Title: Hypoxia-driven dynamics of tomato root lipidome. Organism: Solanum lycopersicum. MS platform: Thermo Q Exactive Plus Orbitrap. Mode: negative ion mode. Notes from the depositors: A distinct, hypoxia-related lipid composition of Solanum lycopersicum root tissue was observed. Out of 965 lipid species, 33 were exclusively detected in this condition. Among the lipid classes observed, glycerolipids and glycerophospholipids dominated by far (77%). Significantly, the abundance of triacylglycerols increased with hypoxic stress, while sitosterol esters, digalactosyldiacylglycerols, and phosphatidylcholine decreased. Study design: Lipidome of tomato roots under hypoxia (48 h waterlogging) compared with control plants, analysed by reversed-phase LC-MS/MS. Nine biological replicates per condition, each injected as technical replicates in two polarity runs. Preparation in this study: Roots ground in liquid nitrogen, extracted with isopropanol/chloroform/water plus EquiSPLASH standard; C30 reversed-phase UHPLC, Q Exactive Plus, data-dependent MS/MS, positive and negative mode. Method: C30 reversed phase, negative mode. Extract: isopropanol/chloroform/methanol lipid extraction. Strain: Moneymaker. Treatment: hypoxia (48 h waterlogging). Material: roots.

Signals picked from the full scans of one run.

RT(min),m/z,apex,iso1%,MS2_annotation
25.00,116.9195,7.2e5,10,
25.02,158.9744,7.7e6,-,
25.19,873.6827,8.9e5,56,
25.19,885.6828,5.4e5,63,
25.21,854.6646,1.9e6,54,PE 44:2; C49H94NO8P [M-H]-
25.33,248.9603,9.9e5,-,
25.50,112.9842,3.4e7,-,
25.50,115.9193,5.7e6,-,
25.50,100.9322,1.5e6,-,
25.50,212.9104,1.1e6,-,
25.52,226.9781,9.0e5,6,
25.88,248.9603,4.1e6,4,
25.88,551.1988,5.6e5,26,
25.98,641.5882,1.3e6,48,
26.04,100.9322,1.1e6,-,
26.15,100.9322,1.1e6,-,
26.28,112.9842,3.2e7,-,
26.45,100.9323,6.9e5,-,
26.47,248.9603,8.0e6,5,
26.47,551.1988,1.3e6,24,
26.47,180.9722,9.0e5,-,
26.47,197.9625,8.3e5,-,
26.47,222.8778,7.4e5,-,
26.50,220.8770,5.3e5,-,
26.91,226.9781,1.1e6,-,
27.04,248.9603,9.7e6,4,
27.04,551.1988,1.2e6,28,
27.04,197.9625,9.9e5,3,
27.04,180.9722,7.1e5,-,
27.12,941.7452,1.1e6,58,
27.39,100.9322,7.2e5,-,
27.48,955.7610,7.1e5,68,
27.56,943.7609,6.5e5,61,
27.64,100.9322,6.4e5,-,
27.69,248.9603,8.2e6,4,
27.80,969.7768,1.1e6,67,
27.83,943.7612,5.7e5,60,
27.91,100.9322,6.5e5,-,
27.96,969.7767,6.7e5,63,
28.02,132.9222,8.6e5,-,
28.04,116.9272,2.2e6,-,
28.15,971.7922,7.4e5,68,
28.26,132.9222,8.6e5,-,
28.29,116.9272,2.3e6,-,
28.59,116.9272,2.3e6,-,
28.59,132.9222,8.8e5,-,
28.64,100.9322,6.6e5,-,
28.75,132.9222,8.7e5,-,
29.02,132.9222,8.2e5,-,
29.05,116.9272,2.1e6,-,
29.10,271.0161,9.4e5,-,
29.10,100.9322,6.0e5,-,
29.13,248.9603,1.4e7,4,
29.13,197.9625,1.5e6,3,
29.13,154.9726,5.7e5,-,
29.24,115.9193,2.2e6,-,
29.24,132.9222,7.8e5,-,
29.24,290.8657,6.5e5,-,
29.59,116.9272,2.0e6,-,
29.59,100.9322,5.8e5,-,
29.72,116.9272,1.8e6,-,
29.72,212.8491,7.1e5,-,
29.78,100.9322,5.6e5,-,
30.16,415.2240,8.5e5,30,
30.18,116.9272,1.7e6,-,
30.32,370.2219,2.3e6,-,
30.43,132.9222,5.8e5,-,
30.45,369.2184,9.9e6,-,C22H29N2O3-
30.45,199.8044,2.5e6,-,
30.45,383.2593,1.1e6,-,C25H35O3-
30.45,299.9192,5.5e5,-,
30.45,201.8014,5.4e5,-,
30.48,197.8073,5.4e6,-,
30.56,195.8103,4.2e6,-,
30.69,339.2330,4.9e6,-,
30.96,275.8242,6.2e5,-,
30.99,273.8274,6.9e5,-,
31.02,116.9272,1.7e6,-,
31.13,132.9222,6.5e5,-,
31.15,116.9272,1.7e6,-,
31.29,132.9222,6.8e5,-,
31.37,116.9272,1.7e6,-,
31.45,226.9781,3.2e6,-,
31.48,132.9222,6.7e5,-,
31.50,340.2364,1.2e6,-,
31.80,132.9222,6.5e5,-,
31.94,116.9272,1.9e6,-,
31.96,132.9222,6.7e5,-,
32.18,116.9272,1.8e6,-,
32.45,132.9222,6.8e5,-,
32.67,116.9272,2.0e6,-,
32.75,132.9222,6.6e5,-,
33.02,132.9222,6.4e5,-,
33.05,116.9272,1.7e6,-,
33.29,132.9222,6.7e5,-,
33.40,116.9271,1.7e6,-,
33.51,132.9222,6.0e5,-,
33.83,116.9272,1.7e6,-,
33.97,132.9222,6.3e5,-,
34.32,132.9222,5.7e5,-,
34.51,116.9271,1.6e6,-,
34.88,132.9222,6.1e5,-,
35.13,132.9222,5.8e5,-,
35.34,113.9875,1.1e6,-,
35.40,132.9222,6.1e5,-,
35.53,132.9222,5.7e5,-,
35.67,384.9354,5.8e5,-,
36.07,116.9272,1.5e6,-,
36.10,132.9222,5.7e5,-,
36.43,116.9272,1.6e6,-,
37.43,113.9875,1.0e6,-,
37.45,116.9272,1.5e6,-,
37.45,132.9222,5.6e5,-,
37.62,437.2058,9.7e5,-,
37.75,116.9272,1.5e6,-,
37.99,112.9842,4.6e7,-,
38.29,113.9875,1.1e6,-,
38.32,551.1988,2.1e6,29,
38.35,231.9314,1.5e6,-,
38.37,235.9258,6.3e5,-,
38.40,180.9722,2.3e6,3,
38.40,316.9480,1.0e6,-,
38.40,236.9300,1.0e6,4,
38.40,233.9303,7.1e5,-,
38.40,234.9292,6.2e5,-,
38.40,230.9313,5.7e5,-,
38.43,128.9583,1.1e6,-,
38.48,117.9350,2.7e6,-,
38.48,222.8777,2.1e6,2,
38.48,220.8770,1.5e6,-,
38.48,160.9173,1.4e6,-,
38.48,219.8782,1.3e6,-,
38.48,101.9323,1.2e6,-,
38.48,100.9245,1.1e6,7,
38.48,224.8798,1.0e6,-,
38.48,190.8876,8.2e5,-,
38.48,118.9255,7.9e5,-,
38.48,218.8774,7.7e5,-,
38.48,162.8924,5.9e5,-,
38.48,130.9277,5.9e5,-,
38.48,187.8880,5.9e5,-,
38.51,144.9222,2.4e7,-,
38.51,100.9322,8.6e6,-,
38.51,159.9746,2.0e6,-,
38.51,113.9249,1.6e6,-,
38.51,114.9327,1.4e6,-,
38.51,133.9223,1.3e6,-,
38.51,165.9781,1.3e6,8,
38.51,336.8556,1.0e6,-,
38.51,274.8958,1.0e6,-,
38.51,117.9177,9.3e5,-,
38.51,156.9800,8.5e5,-,
38.51,333.8559,7.9e5,-,
38.51,334.8547,7.1e5,-,
38.51,417.8758,6.5e5,38,
38.51,131.9144,6.2e5,10,
38.51,330.8570,6.1e5,-,
38.51,242.9056,6.0e5,-,
38.59,216.8791,1.2e6,-,
38.59,221.8783,8.1e5,-,
38.59,188.8870,5.4e5,-,
38.64,149.9358,2.0e6,-,
38.64,146.9220,6.7e5,-,
38.75,133.9223,9.5e5,-,
38.77,144.9222,1.7e7,-,
38.85,101.9323,6.7e5,-,
39.01,101.9323,7.0e5,-,
39.12,113.9251,1.2e6,-,
39.25,133.9223,8.7e5,-,
39.30,144.9222,1.8e7,-,
39.30,100.9322,5.9e6,-,
39.30,101.9323,7.0e5,8,
39.36,117.9177,7.3e5,-,
39.41,133.9223,9.2e5,-,
39.54,114.9327,6.6e5,-,
39.70,100.9322,5.1e6,-,
39.73,144.9222,1.7e7,-,
39.78,113.9249,1.2e6,-,
39.89,144.9223,1.7e7,-,
39.89,100.9322,5.3e6,-,
39.89,159.9746,9.9e5,-,
39.89,101.9323,6.8e5,-,
39.89,117.9177,6.8e5,-,
40.02,114.9327,6.1e5,-,
40.09,134.8935,1.2e6,-,
40.12,133.9223,9.0e5,-,
40.19,144.9223,1.7e7,-,
40.19,100.9322,5.3e6,-,
40.31,100.9322,5.1e6,-,
40.40,101.9324,6.1e5,-,
40.53,134.8937,6.9e5,-,
40.57,149.9358,1.4e6,-,
40.64,144.9222,1.7e7,-,
40.86,100.9322,4.7e6,-,
